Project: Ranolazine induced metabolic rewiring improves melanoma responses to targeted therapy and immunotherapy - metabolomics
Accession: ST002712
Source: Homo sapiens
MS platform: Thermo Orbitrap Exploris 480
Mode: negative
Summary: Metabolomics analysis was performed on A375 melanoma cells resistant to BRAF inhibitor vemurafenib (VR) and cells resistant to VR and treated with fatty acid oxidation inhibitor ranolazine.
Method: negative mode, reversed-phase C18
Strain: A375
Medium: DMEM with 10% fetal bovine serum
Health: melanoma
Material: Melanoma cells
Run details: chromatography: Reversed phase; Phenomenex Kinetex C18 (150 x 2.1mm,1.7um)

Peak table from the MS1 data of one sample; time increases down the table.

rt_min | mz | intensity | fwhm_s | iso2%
0.77 | 586.974 | 4.7e5 | 3 | -
0.77 | 731.992 | 4.2e5 | 2 | -
0.77 | 830.949 | 3.8e5 | 4 | -
0.77 | 784.974 | 3.3e5 | 3 | -
0.77 | 884.956 | 3.3e5 | 4 | -
0.77 | 860.995 | 2.3e5 | 4 | -
0.77 | 657.498 | 2.3e5 | 5 | -
0.77 | 736.965 | 2.2e5 | 7 | -
0.77 | 480.991 | 2.2e5 | 6 | -
0.77 | 468.946 | 2.2e5 | 9 | -
0.77 | 907.979 | 2.1e5 | 3 | -
0.77 | 866.977 | 2.0e5 | 2 | -
0.77 | 966.959 | 1.9e5 | 4 | -
0.77 | 428.977 | 1.9e5 | 6 | -
0.77 | 919.959 | 1.8e5 | 3 | -
0.77 | 171.139 | 1.8e5 | 42 | -
0.77 | 895.998 | 1.7e5 | 5 | -
0.77 | 688.944 | 1.7e5 | 4 | -
0.77 | 731.033 | 1.6e5 | 5 | -
0.77 | 715.958 | 1.4e5 | 4 | -
0.77 | 741.957 | 1.4e5 | 2 | -
0.77 | 744.474 | 1.4e5 | 5 | -
0.77 | 628.477 | 1.4e5 | 5 | -
0.77 | 674.452 | 1.3e5 | 3 | -
0.77 | 672.944 | 1.1e5 | 3 | -
0.77 | 696.989 | 7.2e5 | 4 | -
0.77 | 844.964 | 6.8e5 | 4 | -
0.77 | 627.976 | 5.2e5 | 3 | -
0.77 | 672.971 | 4.9e5 | 5 | -
0.77 | 620.966 | 4.8e5 | 4 | -
0.77 | 743.973 | 4.1e5 | 3 | -
0.77 | 709.979 | 4.1e5 | 3 | -
0.77 | 754.973 | 3.9e5 | 6 | -
0.77 | 579.966 | 3.8e5 | 3 | -
0.77 | 755.953 | 3.3e5 | 4 | -
0.77 | 721.959 | 3.2e5 | 3 | -
0.77 | 654.962 | 3.0e5 | 4 | -
0.77 | 628.966 | 2.8e5 | 6 | -
0.77 | 688.973 | 2.3e5 | 3 | -
0.77 | 873.986 | 2.2e5 | 2 | -
0.77 | 777.966 | 2.1e5 | 4 | -
0.77 | 825.976 | 2.1e5 | 4 | -
0.77 | 676.964 | 1.9e5 | 2 | -
0.77 | 845.944 | 1.7e5 | 2 | -
0.77 | 668.959 | 1.7e5 | 5 | -
0.77 | 650.490 | 1.7e5 | 3 | -
0.77 | 732.494 | 1.6e5 | 4 | -
0.77 | 838.458 | 1.6e5 | 1 | -
0.77 | 595.968 | 1.3e5 | 2 | -
0.77 | 649.947 | 1.3e5 | 5 | -
0.77 | 73.000 | 9.9e4 | 4 | -
0.78 | 141.021 | 5.4e5 | 3 | -
0.78 | 360.990 | 5.2e5 | 6 | -
0.78 | 508.964 | 4.8e5 | 7 | -
0.78 | 524.996 | 3.2e5 | 6 | -
0.78 | 635.962 | 2.9e5 | 3 | -
0.78 | 606.970 | 2.7e5 | 5 | -
0.78 | 791.981 | 2.4e5 | 4 | -
0.78 | 662.948 | 2.3e5 | 4 | -
0.78 | 669.479 | 2.2e5 | 4 | -
0.78 | 504.971 | 2.2e5 | 1 | -
0.78 | 751.960 | 2.2e5 | 3 | -
0.78 | 942.941 | 1.7e5 | 4 | -
0.78 | 739.980 | 1.3e5 | 6 | -
0.78 | 621.947 | 1.3e5 | 3 | -
0.78 | 602.977 | 1.2e5 | 2 | -
0.78 | 71.014 | 1.1e5 | 3 | -
0.78 | 702.970 | 3.5e5 | 4 | -
0.78 | 750.980 | 2.9e5 | 4 | -
0.78 | 630.960 | 2.9e5 | 7 | -
0.78 | 655.959 | 2.6e5 | 3 | -
0.78 | 640.964 | 2.6e5 | 4 | -
0.78 | 712.963 | 2.5e5 | 7 | -
0.78 | 770.948 | 1.9e5 | 3 | -
0.78 | 849.937 | 1.8e5 | 3 | -
0.78 | 587.954 | 1.7e5 | 5 | -
0.78 | 553.989 | 1.7e5 | 3 | -
0.78 | 928.925 | 1.6e5 | 5 | -
0.78 | 648.951 | 1.5e5 | 4 | -
0.78 | 616.945 | 1.5e5 | 8 | -
0.79 | 590.968 | 5.7e5 | 6 | -
0.79 | 141.014 | 5.1e5 | 6 | -
0.79 | 628.983 | 3.1e5 | 4 | -
0.79 | 639.957 | 3.0e5 | 3 | -
0.79 | 681.964 | 2.9e5 | 3 | -
0.79 | 950.928 | 2.4e5 | 2 | -
0.79 | 870.940 | 2.1e5 | 3 | -
0.79 | 763.940 | 1.9e5 | 2 | -
0.79 | 572.959 | 1.9e5 | 5 | -
0.79 | 778.935 | 1.8e5 | 5 | -
0.79 | 618.951 | 1.6e5 | 3 | -
0.79 | 686.938 | 1.4e5 | 4 | -
0.79 | 614.958 | 1.3e5 | 3 | -
0.79 | 798.999 | 1.2e5 | 1 | -
0.79 | 234.981 | 1.2e5 | 12 | -
0.79 | 429.023 | 9.3e4 | 2 | -
0.79 | 666.942 | 4.7e5 | 6 | -
0.79 | 802.954 | 3.3e5 | 3 | -
0.79 | 673.950 | 3.0e5 | 5 | -
0.79 | 633.956 | 2.3e5 | 2 | -
0.79 | 693.946 | 2.1e5 | 4 | -
0.79 | 788.938 | 2.0e5 | 3 | -
0.79 | 628.954 | 1.9e5 | 2 | -
0.79 | 278.986 | 1.9e5 | 8 | -
0.79 | 763.965 | 1.7e5 | 4 | -
0.79 | 659.954 | 1.7e5 | 4 | -
0.79 | 510.980 | 1.6e5 | 6 | -
0.79 | 479.978 | 1.6e5 | 5 | -
0.79 | 703.950 | 1.2e5 | 2 | -
0.79 | 681.460 | 1.0e5 | 2 | -
0.79 | 531.957 | 9.6e4 | 4 | -
0.79 | 748.945 | 4.6e5 | 5 | -
0.79 | 647.972 | 2.8e5 | 3 | -
0.79 | 561.982 | 2.4e5 | 3 | -
0.79 | 594.961 | 2.3e5 | 3 | -
0.79 | 868.925 | 2.2e5 | 4 | -
0.79 | 494.949 | 2.2e5 | 6 | -
0.79 | 538.964 | 2.1e5 | 4 | -
0.79 | 565.969 | 2.0e5 | 4 | -
0.79 | 818.927 | 1.7e5 | 2 | -
0.79 | 700.955 | 1.6e5 | 3 | -
0.79 | 592.954 | 1.5e5 | 3 | -
0.79 | 517.958 | 1.5e5 | 2 | -
0.79 | 647.943 | 1.5e5 | 3 | -
0.79 | 651.937 | 1.3e5 | 3 | -
0.79 | 693.918 | 1.0e5 | 3 | -
0.79 | 734.926 | 1.0e5 | 3 | -
0.79 | 127.051 | 9.5e4 | 4 | -
0.79 | 291.044 | 9.1e4 | 4 | -
0.79 | 705.926 | 8.4e4 | 3 | -
0.80 | 598.955 | 6.9e5 | 6 | -
0.80 | 600.971 | 5.3e5 | 7 | -
0.80 | 682.974 | 3.5e5 | 6 | -
0.80 | 576.952 | 3.4e5 | 7 | -
0.80 | 545.973 | 3.2e5 | 4 | -
0.80 | 548.957 | 3.2e5 | 6 | -
0.80 | 316.984 | 3.1e5 | 13 | -
0.80 | 786.922 | 2.9e5 | 4 | -
0.80 | 558.961 | 2.5e5 | 5 | -
0.80 | 625.941 | 2.1e5 | 7 | -
0.80 | 726.935 | 2.0e5 | 6 | -
0.80 | 606.941 | 1.8e5 | 4 | -
0.80 | 826.915 | 1.8e5 | 3 | -
0.80 | 775.949 | 1.6e5 | 3 | -
0.80 | 854.909 | 1.5e5 | 5 | -
0.80 | 936.913 | 1.4e5 | 4 | -
0.80 | 719.925 | 1.3e5 | 2 | -
0.80 | 808.936 | 1.3e5 | 3 | -
0.80 | 801.928 | 1.3e5 | 2 | -
0.80 | 845.968 | 1.2e5 | 2 | -
0.80 | 451.983 | 1.2e5 | 6 | -
0.80 | 846.923 | 1.2e5 | 2 | -
0.80 | 722.939 | 1.2e5 | 2 | -
0.80 | 660.932 | 1.2e5 | 3 | -
0.80 | 674.930 | 1.1e5 | 2 | -
0.80 | 715.931 | 1.1e5 | 2 | -
0.80 | 524.968 | 9.9e4 | 1 | -
0.80 | 746.928 | 7.5e4 | 2 | -
0.80 | 720.950 | 2.8e5 | 5 | -
0.80 | 706.935 | 1.8e5 | 5 | -
0.80 | 611.943 | 1.7e5 | 4 | -
0.80 | 816.930 | 1.6e5 | 3 | -
0.80 | 412.946 | 1.5e5 | 6 | -
0.80 | 767.934 | 1.4e5 | 3 | -
0.80 | 607.950 | 1.4e5 | 5 | -
0.80 | 908.918 | 1.4e5 | 4 | -
0.80 | 592.926 | 1.2e5 | 3 | -
0.80 | 664.926 | 8.7e4 | 3 | -
0.81 | 696.932 | 1.9e5 | 5 | -
0.81 | 610.935 | 1.2e5 | 3 | -
0.81 | 645.937 | 1.2e5 | 2 | -
0.81 | 678.923 | 1.1e5 | 4 | -
0.81 | 657.917 | 7.3e4 | 3 | -
0.81 | 738.915 | 1.4e5 | 3 | -
0.81 | 685.931 | 1.4e5 | 4 | -
0.81 | 652.927 | 1.3e5 | 6 | -
0.81 | 682.916 | 1.1e5 | 3 | -
0.81 | 671.933 | 1.1e5 | 2 | -
0.81 | 497.963 | 1.1e5 | 4 | -
0.81 | 894.902 | 9.0e4 | 3 | -
0.82 | 638.947 | 3.6e5 | 5 | -
0.82 | 556.944 | 2.8e5 | 6 | -
0.82 | 344.958 | 2.7e5 | 9 | -
0.82 | 704.919 | 2.5e5 | 5 | -
0.82 | 622.916 | 2.1e5 | 5 | -
0.82 | 591.947 | 1.9e5 | 4 | -
0.82 | 586.955 | 1.6e5 | 7 | -
0.82 | 744.912 | 1.6e5 | 5 | -
0.82 | 543.937 | 1.0e5 | 3 | -
0.82 | 618.935 | 9.7e4 | 2 | -
0.82 | 574.909 | 9.2e4 | 5 | -
0.82 | 810.883 | 9.0e4 | 4 | -
0.82 | 633.928 | 9.0e4 | 3 | -
0.82 | 604.935 | 9.0e4 | 3 | -
0.82 | 179.056 | 8.0e4 | 6 | -
0.82 | 662.908 | 1.8e5 | 5 | -
0.82 | 551.953 | 1.6e5 | 2 | -
0.82 | 772.907 | 1.6e5 | 5 | -
0.82 | 603.928 | 1.1e5 | 4 | -
0.82 | 100.010 | 9.4e4 | 8 | -
0.82 | 558.932 | 8.0e4 | 2 | -
0.82 | 85.029 | 7.6e4 | 5 | -
0.83 | 518.967 | 5.1e5 | 9 | -
0.83 | 584.939 | 3.9e5 | 6 | -
0.83 | 624.932 | 2.1e5 | 5 | -
0.83 | 600.913 | 1.2e5 | 5 | -
0.83 | 728.880 | 9.5e4 | 5 | -
0.83 | 656.911 | 9.1e4 | 4 | -
0.83 | 619.930 | 7.6e4 | 2 | -
0.83 | 850.876 | 7.1e4 | 3 | -
0.83 | 878.871 | 6.6e4 | 4 | -
0.83 | 692.919 | 6.2e4 | 5 | -
0.83 | 402.974 | 5.6e4 | 2 | -
0.83 | 536.948 | 5.4e4 | 2 | -
0.83 | 436.964 | 5.1e5 | 10 | -
0.83 | 614.929 | 1.8e5 | 4 | -
0.83 | 384.951 | 1.6e5 | 6 | -
0.83 | 572.918 | 1.3e5 | 3 | -
0.83 | 71.014 | 9.9e4 | 4 | -
0.83 | 686.870 | 9.3e4 | 4 | -
0.83 | 521.925 | 7.9e4 | 2 | -
0.83 | 454.930 | 7.4e4 | 6 | -
0.83 | 480.933 | 7.3e4 | 5 | -
0.83 | 760.886 | 5.1e4 | 4 | -
0.84 | 466.954 | 1.6e5 | 8 | -
0.84 | 452.938 | 1.4e5 | 6 | -
0.84 | 812.899 | 8.5e4 | 4 | -
0.84 | 555.918 | 8.2e4 | 3 | -
0.84 | 315.972 | 7.1e4 | 7 | -
0.84 | 798.883 | 5.1e4 | 4 | -
0.84 | 516.952 | 4.7e5 | 7 | -
0.84 | 262.955 | 2.7e5 | 9 | -
0.84 | 690.903 | 2.0e5 | 5 | -
0.84 | 534.941 | 1.3e5 | 8 | -
0.84 | 532.926 | 1.2e5 | 6 | -
0.84 | 648.893 | 1.0e5 | 2 | -
0.84 | 509.944 | 8.9e4 | 4 | -
0.84 | 490.915 | 8.4e4 | 2 | -
0.84 | 494.923 | 6.8e4 | 4 | -
0.84 | 596.920 | 6.3e4 | 5 | -
0.84 | 601.974 | 5.9e4 | 3 | -
0.84 | 80.917 | 5.6e4 | 2 | -
0.84 | 434.949 | 4.5e5 | 9 | -
0.84 | 580.905 | 1.2e5 | 6 | -
0.85 | 610.916 | 7.4e4 | 7 | -
0.85 | 615.908 | 6.4e4 | 2 | -
0.85 | 532.947 | 6.3e4 | 16 | -
0.85 | 264.971 | 5.3e4 | 4 | -
0.85 | 492.907 | 5.1e4 | 6 | -
0.85 | 502.936 | 3.2e5 | 7 | -
0.85 | 97.041 | 2.3e5 | 23 | -
0.85 | 646.877 | 8.9e4 | 6 | -
0.85 | 642.897 | 6.3e4 | 3 | -
0.86 | 84.991 | 7.1e5 | 8 | -
0.86 | 382.956 | 2.8e5 | 13 | -
0.86 | 542.929 | 1.8e5 | 8 | -
0.86 | 180.067 | 1.3e5 | 5 | -
0.86 | 566.890 | 8.7e4 | 5 | -
0.86 | 518.910 | 7.9e4 | 7 | -
0.86 | 714.865 | 7.4e4 | 4 | -
0.86 | 372.927 | 7.1e4 | 9 | -
0.86 | 638.889 | 6.9e4 | 5 | -
0.86 | 104.954 | 6.9e4 | 6 | -
0.86 | 352.945 | 4.8e5 | 8 | -
0.86 | 354.961 | 4.3e5 | 11 | -
0.86 | 474.941 | 2.4e5 | 7 | -
0.86 | 504.952 | 2.0e5 | 10 | -
0.86 | 608.900 | 1.7e5 | 7 | -
0.86 | 564.874 | 1.1e5 | 7 | -
0.86 | 632.862 | 8.2e4 | 8 | -
0.86 | 604.866 | 8.0e4 | 6 | -
0.86 | 640.906 | 7.5e4 | 5 | -
0.86 | 558.903 | 6.6e4 | 5 | -
0.86 | 624.874 | 5.8e4 | 6 | -
0.86 | 412.920 | 5.1e4 | 7 | -
0.87 | 540.913 | 1.7e5 | 8 | -
0.87 | 222.937 | 1.1e5 | 13 | -
0.87 | 550.858 | 6.8e4 | 7 | -
0.87 | 252.083 | 6.1e4 | 2 | -
0.87 | 243.062 | 5.8e4 | 3 | -
0.87 | 476.899 | 5.3e4 | 6 | -
0.87 | 560.893 | 5.0e4 | 4 | -
0.87 | 300.953 | 2.3e5 | 17 | -
0.87 | 392.938 | 2.2e5 | 8 | -
0.87 | 570.924 | 1.4e5 | 7 | -
0.87 | 526.897 | 1.4e5 | 8 | -
0.87 | 220.945 | 1.0e5 | 11 | -
0.87 | 164.957 | 1.0e5 | 24 | -
0.87 | 198.075 | 9.5e4 | 6 | -
0.87 | 484.887 | 8.6e4 | 6 | -
0.87 | 676.888 | 7.1e4 | 6 | -
0.88 | 302.948 | 1.5e5 | 9 | -
0.88 | 378.922 | 1.4e5 | 8 | -
0.88 | 164.978 | 1.3e5 | 12 | -
0.88 | 450.923 | 1.0e5 | 7 | -
0.88 | 482.871 | 8.5e4 | 6 | -
0.88 | 498.902 | 7.8e4 | 8 | -
0.88 | 99.008 | 7.1e4 | 2 | -
0.88 | 437.968 | 6.2e4 | 5 | -
0.88 | 588.835 | 5.7e4 | 8 | -
0.88 | 100.986 | 2.6e5 | 9 | -
0.88 | 182.989 | 1.9e5 | 10 | -
0.88 | 460.925 | 1.7e5 | 8 | -
0.88 | 94.981 | 1.5e5 | 15 | -
0.88 | 304.940 | 1.0e5 | 11 | -
0.88 | 528.913 | 7.7e4 | 11 | -
0.88 | 594.885 | 6.4e4 | 11 | -
0.88 | 80.917 | 6.2e4 | 47 | -
0.88 | 74.962 | 5.4e4 | 15 | -
0.88 | 172.958 | 5.1e4 | 5 | -
0.89 | 488.920 | 1.1e5 | 12 | -
0.90 | 244.963 | 1.1e5 | 9 | -
0.90 | 522.863 | 6.9e4 | 7 | -
0.90 | 344.932 | 5.4e4 | 8 | -
0.90 | 310.935 | 3.0e5 | 8 | -
0.90 | 162.960 | 2.7e5 | 9 | -
0.90 | 338.930 | 2.5e5 | 11 | -
0.90 | 422.949 | 1.4e5 | 13 | -
0.90 | 444.894 | 1.2e5 | 6 | -
0.90 | 400.868 | 8.1e4 | 3 | -
0.90 | 490.936 | 7.3e4 | 8 | -
0.90 | 446.910 | 6.9e4 | 11 | -
0.90 | 294.904 | 6.7e4 | 5 | -
0.90 | 288.932 | 5.5e4 | 8 | -
0.90 | 362.891 | 5.3e4 | 7 | -
0.90 | 474.884 | 4.9e4 | 4 | -
0.91 | 84.991 | 6.5e5 | 3 | -
0.91 | 270.942 | 4.6e5 | 9 | -
0.91 | 272.958 | 4.3e5 | 12 | -
0.91 | 420.933 | 2.8e5 | 9 | -
0.91 | 458.910 | 1.4e5 | 8 | -
0.91 | 188.939 | 1.3e5 | 9 | -
0.91 | 416.899 | 8.6e4 | 8 | -
0.91 | 368.919 | 8.5e4 | 8 | -
0.91 | 370.935 | 7.6e4 | 7 | -
0.91 | 436.907 | 6.7e4 | 7 | -
0.91 | 326.909 | 6.6e4 | 6 | -
0.91 | 262.929 | 6.0e4 | 9 | -
0.91 | 290.924 | 5.7e4 | 10 | -
0.91 | 399.980 | 5.7e4 | 16 | -
0.91 | 233.969 | 5.4e4 | 11 | -
0.91 | 248.985 | 5.2e4 | 4 | -
0.91 | 78.919 | 5.2e4 | 8 | -
0.91 | 190.955 | 3.7e5 | 12 | -
0.91 | 376.907 | 1.3e5 | 8 | -
0.91 | 127.004 | 5.2e4 | 9 | -
0.92 | 248.939 | 1.1e5 | 12 | -
0.92 | 243.062 | 5.5e4 | 4 | -
0.92 | 218.950 | 1.8e5 | 24 | -
0.92 | 206.929 | 4.9e4 | 7 | -
0.93 | 334.896 | 6.9e4 | 8 | -
0.93 | 228.932 | 2.0e5 | 8 | -
0.93 | 258.942 | 1.1e5 | 7 | -
0.93 | 512.882 | 6.7e4 | 4 | -
0.94 | 296.919 | 9.6e4 | 8 | -
0.94 | 99.009 | 7.9e4 | 2 | -
0.94 | 85.029 | 7.5e4 | 2 | -
0.94 | 268.924 | 7.4e4 | 7 | -
0.94 | 256.927 | 1.5e5 | 9 | -
0.94 | 340.945 | 1.4e5 | 13 | -
0.94 | 406.917 | 9.7e4 | 10 | -
0.94 | 240.947 | 5.0e4 | 9 | -
0.95 | 152.978 | 1.1e5 | 25 | -
0.96 | 324.914 | 5.1e4 | 12 | -
0.97 | 99.009 | 6.8e4 | 3 | -
0.97 | 84.991 | 5.6e5 | 3 | -
0.97 | 176.984 | 7.7e4 | 24 | -
0.98 | 86.025 | 2.0e5 | 22 | -
0.98 | 75.009 | 4.7e5 | 4 | -
0.99 | 107.025 | 5.7e4 | 24 | -
1.00 | 116.929 | 6.9e5 | 9 | -
1.01 | 132.923 | 6.5e4 | 50 | -
1.02 | 450.944 | 6.0e4 | 20 | -
1.03 | 75.009 | 3.4e5 | 3 | -
1.03 | 344.979 | 5.0e4 | 25 | -
1.04 | 134.047 | 3.8e5 | 2 | -
1.04 | 99.009 | 6.6e4 | 3 | -
1.04 | 85.029 | 8.4e4 | 6 | -
1.04 | 283.029 | 6.1e4 | 8 | -
1.05 | 201.026 | 1.8e5 | 12 | -
1.05 | 84.991 | 4.5e5 | 3 | -
1.05 | 134.047 | 4.2e5 | 2 | -
1.05 | 187.010 | 8.5e4 | 9 | -
1.05 | 84.009 | 7.3e4 | 56 | -
1.05 | 368.940 | 6.7e4 | 20 | -
1.06 | 74.025 | 3.1e5 | 3 | -
1.06 | 87.045 | 1.3e5 | 22 | -
1.07 | 96.009 | 5.8e4 | 49 | -
1.08 | 125.036 | 5.9e4 | 16 | -
1.08 | 302.969 | 5.6e4 | 11 | -
1.09 | 121.030 | 2.6e5 | 15 | -
1.09 | 129.056 | 2.3e5 | 21 | -
1.09 | 141.014 | 9.7e4 | 4 | -
1.09 | 65.015 | 9.0e4 | 35 | -
1.09 | 99.009 | 7.5e4 | 6 | -
1.09 | 68.014 | 3.3e5 | 22 | -
1.09 | 95.025 | 1.3e5 | 32 | -
1.10 | 74.025 | 3.3e5 | 3 | -
1.10 | 143.108 | 2.4e5 | 13 | -
1.10 | 114.020 | 1.0e5 | 29 | -
